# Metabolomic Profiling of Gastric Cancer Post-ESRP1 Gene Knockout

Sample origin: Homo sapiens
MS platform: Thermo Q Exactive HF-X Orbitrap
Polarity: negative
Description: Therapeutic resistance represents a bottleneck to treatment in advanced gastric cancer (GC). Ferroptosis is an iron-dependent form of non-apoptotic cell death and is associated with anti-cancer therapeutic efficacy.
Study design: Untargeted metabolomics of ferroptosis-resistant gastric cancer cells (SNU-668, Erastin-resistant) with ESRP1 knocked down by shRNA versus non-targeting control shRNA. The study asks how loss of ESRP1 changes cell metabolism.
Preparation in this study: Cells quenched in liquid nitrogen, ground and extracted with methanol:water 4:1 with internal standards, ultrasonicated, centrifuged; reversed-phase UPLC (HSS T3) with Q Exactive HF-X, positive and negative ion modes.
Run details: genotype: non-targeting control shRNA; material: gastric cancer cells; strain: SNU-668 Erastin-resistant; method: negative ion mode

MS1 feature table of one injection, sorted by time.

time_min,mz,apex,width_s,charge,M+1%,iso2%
7.27,501.643,7.0e5,12,-,-,-
7.27,416.665,6.7e5,10,-,-,-
7.27,519.613,5.8e5,6,-,-,-
7.27,461.655,5.7e5,9,-,-,-
7.27,517.616,4.8e5,8,-,-,-
7.27,184.831,4.2e5,5,-,-,-
7.27,119.907,3.8e5,6,-,-,-
7.27,514.323,3.6e5,4,-,-,-
7.27,494.592,3.5e5,6,-,-,-
7.27,487.304,3.1e5,5,-,-,-
7.27,215.032,2.9e5,3,-,-,-
7.27,312.775,2.9e5,4,-,-,-
7.28,226.816,1.3e6,23,-,-,-
7.28,302.746,1.2e6,12,-,-,-
7.28,112.895,1.1e6,17,-,-,-
7.28,166.860,1.1e6,13,-,-,-
7.28,193.879,9.4e5,27,-,-,-
7.28,358.707,7.9e5,6,-,-,-
7.28,360.704,7.2e5,8,-,-,-
7.28,418.663,6.4e5,7,-,-,-
7.28,242.790,5.2e5,9,-,-,-
7.28,316.722,5.1e5,4,-,-,-
7.28,362.701,4.6e5,3,-,-,-
7.28,318.720,4.3e5,5,-,-,-
7.28,434.636,4.1e5,7,-,-,-
7.28,521.611,4.0e5,10,-,-,-
7.28,550.553,3.9e5,12,-,-,-
7.28,635.530,3.3e5,12,-,-,-
7.28,82.985,3.2e5,23,-,-,-
7.28,399.702,3.2e5,5,-,-,-
7.28,608.512,2.9e5,6,-,-,-
7.29,300.749,1.8e6,8,-,-,-
7.29,327.768,1.7e6,12,-,-,-
7.29,325.770,1.3e6,13,-,-,-
7.29,224.819,8.8e5,27,-,-,-
7.29,138.874,7.8e5,35,-,-,-
7.29,490.598,5.9e5,3,-,-,-
7.29,492.595,4.9e5,7,-,-,-
7.29,878.519,4.8e5,3,-,-,-
7.29,277.874,4.7e5,15,-,-,-
7.29,341.744,4.6e5,5,-,-,-
7.29,182.834,4.5e5,3,-,-,-
7.29,170.854,4.3e5,8,-,-,-
7.29,459.658,4.2e5,13,-,-,-
7.29,432.639,4.2e5,9,-,-,-
7.29,181.899,4.1e5,31,-,-,-
7.29,314.725,3.9e5,7,-,-,-
7.29,403.697,3.8e5,12,-,-,-
7.29,345.739,3.6e5,5,-,-,-
7.29,579.569,3.6e5,8,-,-,-
7.29,548.556,3.4e5,8,-,-,-
7.30,830.591,1.1e6,4,1,50,-
7.30,352.789,9.3e5,13,-,-,-
7.30,742.538,8.5e5,5,1,50,-
7.30,269.809,7.9e5,5,-,-,-
7.30,343.741,6.8e5,3,-,-,-
7.30,195.876,6.3e5,25,-,-,-
7.30,401.700,5.2e5,5,-,-,-
7.30,240.793,4.7e5,8,-,-,-
7.30,164.937,4.5e5,22,-,-,-
7.30,376.678,4.3e5,8,-,-,-
7.30,428.719,3.9e5,7,-,-,-
7.30,379.808,3.5e5,26,-,-,-
7.30,497.722,3.4e5,22,-,-,-
7.30,370.760,3.2e5,3,-,-,-
7.31,137.917,2.3e6,13,-,-,-
7.31,847.581,1.4e6,2,1,35,-
7.31,294.831,4.6e5,5,-,-,-
7.31,820.562,3.6e6,5,1,66,46
7.31,139.006,1.7e6,62,-,-,-
7.31,124.923,9.6e5,4,-,-,-
7.31,107.993,7.6e5,3,-,-,-
7.32,298.907,3.2e6,4,-,-,-
7.32,175.968,3.1e6,2,-,-,-
7.32,279.920,2.1e6,2,-,-,-
7.32,245.752,1.7e6,2,-,-,-
7.32,281.917,1.2e6,2,-,-,-
7.32,256.836,1.1e6,5,-,-,-
7.32,222.829,8.4e5,1,-,-,-
7.32,202.802,6.7e5,2,-,-,-
7.33,206.908,3.8e6,6,-,-,-
7.33,239.760,3.7e6,2,-,-,-
7.33,203.799,2.8e6,3,-,-,-
7.33,213.950,2.2e6,3,-,-,-
7.33,794.546,2.0e6,6,1,44,-
7.33,316.707,1.9e6,3,-,-,-
7.33,314.710,1.9e6,2,-,-,-
7.33,163.955,1.8e6,3,-,-,-
7.33,212.943,1.8e6,2,-,-,-
7.33,318.704,1.7e6,2,-,-,-
7.33,114.919,1.5e6,1,-,-,-
7.33,177.836,1.3e6,2,-,-,-
7.33,210.902,1.3e6,5,-,-,-
7.33,218.934,1.2e6,5,-,-,-
7.33,319.817,1.2e6,3,-,-,-
7.33,120.953,1.2e6,2,-,-,-
7.33,329.847,1.1e6,2,-,-,-
7.34,315.897,3.5e6,3,-,-,-
7.34,208.905,3.3e6,6,-,-,-
7.34,339.813,2.1e6,6,-,-,-
7.34,330.890,2.0e6,2,-,-,-
7.34,178.833,1.9e6,3,-,-,-
7.34,314.901,1.8e6,2,-,-,-
7.34,300.831,1.6e6,7,-,-,-
7.34,253.902,1.4e6,2,-,-,-
7.34,222.882,1.3e6,6,-,-,-
7.34,136.936,9.7e5,6,-,-,-
7.34,158.905,9.5e5,6,-,-,-
7.34,199.750,8.8e5,4,-,-,-
7.34,255.899,7.9e5,2,-,-,-
7.35,94.930,3.7e6,3,-,-,-
7.35,302.828,2.9e6,6,-,-,-
7.35,330.785,2.8e6,4,-,-,-
7.35,257.833,2.6e6,4,-,-,-
7.35,337.816,2.4e6,6,-,-,-
7.35,397.794,1.7e6,4,-,-,-
7.35,170.847,1.6e6,2,-,-,-
7.35,280.788,1.2e6,5,-,-,-
7.35,471.760,1.1e6,5,-,-,-
7.35,151.947,9.4e5,2,-,-,-
7.35,358.801,9.3e5,4,-,-,-
7.35,114.919,3.6e6,14,-,-,-
7.35,284.767,3.2e6,6,-,-,-
7.35,158.846,3.1e6,4,-,-,-
7.35,399.791,3.0e6,5,-,-,-
7.35,151.873,2.9e6,6,-,-,-
7.35,255.836,2.8e6,4,-,-,-
7.35,184.973,2.2e6,3,-,-,-
7.35,401.788,2.1e6,4,-,-,-
7.35,296.793,1.2e6,6,-,-,-
7.35,312.857,1.2e6,2,-,-,-
7.35,185.923,1.0e6,4,-,-,-
7.35,332.782,9.4e5,5,-,-,-
7.35,258.833,9.2e5,3,-,-,-
7.36,294.796,3.0e6,5,-,-,-
7.36,342.786,2.5e6,5,-,-,-
7.36,371.776,2.2e6,4,-,-,-
7.36,297.778,1.9e6,4,-,-,-
7.36,414.749,1.9e6,4,-,-,-
7.36,341.790,1.9e6,5,-,-,-
7.36,234.908,1.7e6,8,-,-,-
7.36,337.796,1.6e6,4,-,-,-
7.36,398.747,1.5e6,5,-,-,-
7.36,226.873,1.5e6,2,-,-,-
7.36,169.934,1.4e6,10,-,-,-
7.36,303.095,1.3e6,6,-,-,-
7.36,418.743,1.3e6,4,-,-,-
7.36,293.783,1.2e6,3,-,-,-
7.36,166.832,1.2e6,4,-,-,-
7.37,428.677,3.7e6,4,1,42,46
7.37,270.759,3.7e6,4,-,-,-
7.37,309.801,3.3e6,5,-,-,-
7.37,430.717,2.4e6,4,-,-,-
7.37,420.688,2.3e6,4,-,-,-
7.37,451.702,1.7e6,4,-,-,-
7.37,326.791,1.6e6,4,-,-,-
7.37,157.915,1.5e6,4,-,-,-
7.37,203.855,1.4e6,4,-,-,-
7.37,353.742,1.3e6,2,-,-,-
7.37,488.613,1.2e6,3,-,-,-
7.37,232.910,1.1e6,2,-,-,-
7.37,491.611,1.1e6,3,-,-,-
7.37,421.710,1.1e6,3,-,-,-
7.37,353.785,1.1e6,4,-,-,-
7.37,159.911,1.1e6,6,-,-,-
7.38,292.799,3.7e6,6,-,-,-
7.38,432.714,3.5e6,5,-,-,-
7.38,394.691,3.3e6,4,-,-,-
7.38,344.757,3.0e6,3,-,-,-
7.38,407.718,2.8e6,4,-,-,-
7.38,130.860,2.7e6,4,-,-,-
7.38,354.806,2.7e6,5,1,38,77
7.38,199.860,2.5e6,5,-,-,-
7.38,226.746,2.3e6,3,-,-,-
7.38,386.722,2.2e6,5,-,-,-
7.38,490.611,2.1e6,3,-,-,-
7.38,157.871,2.0e6,4,-,-,-
7.38,295.780,2.0e6,4,-,-,-
7.38,416.746,1.8e6,5,-,-,-
7.38,272.756,1.7e6,3,-,-,-
7.38,502.637,1.7e6,4,-,-,-
7.38,404.693,1.6e6,5,-,-,-
7.38,449.704,1.5e6,4,-,-,-
7.38,266.764,1.4e6,4,-,-,-
7.38,376.693,1.4e6,4,-,-,-
7.38,472.644,1.4e6,3,-,-,-
7.38,396.750,1.4e6,6,-,-,-
7.38,433.735,1.3e6,4,-,-,-
7.38,136.880,1.3e6,4,-,-,-
7.38,231.867,1.3e6,3,-,-,-
7.38,352.808,1.2e6,4,-,-,-
7.38,382.684,1.2e6,3,-,-,-
7.38,236.771,1.2e6,4,-,-,-
7.38,306.776,1.2e6,5,-,-,-
7.38,343.787,1.1e6,3,-,-,-
7.38,468.657,9.0e5,2,-,-,-
7.38,80.138,6.4e5,4,-,-,-
7.39,206.845,3.6e6,4,-,-,-
7.39,94.930,3.5e6,10,-,-,-
7.39,331.781,3.4e6,5,-,-,-
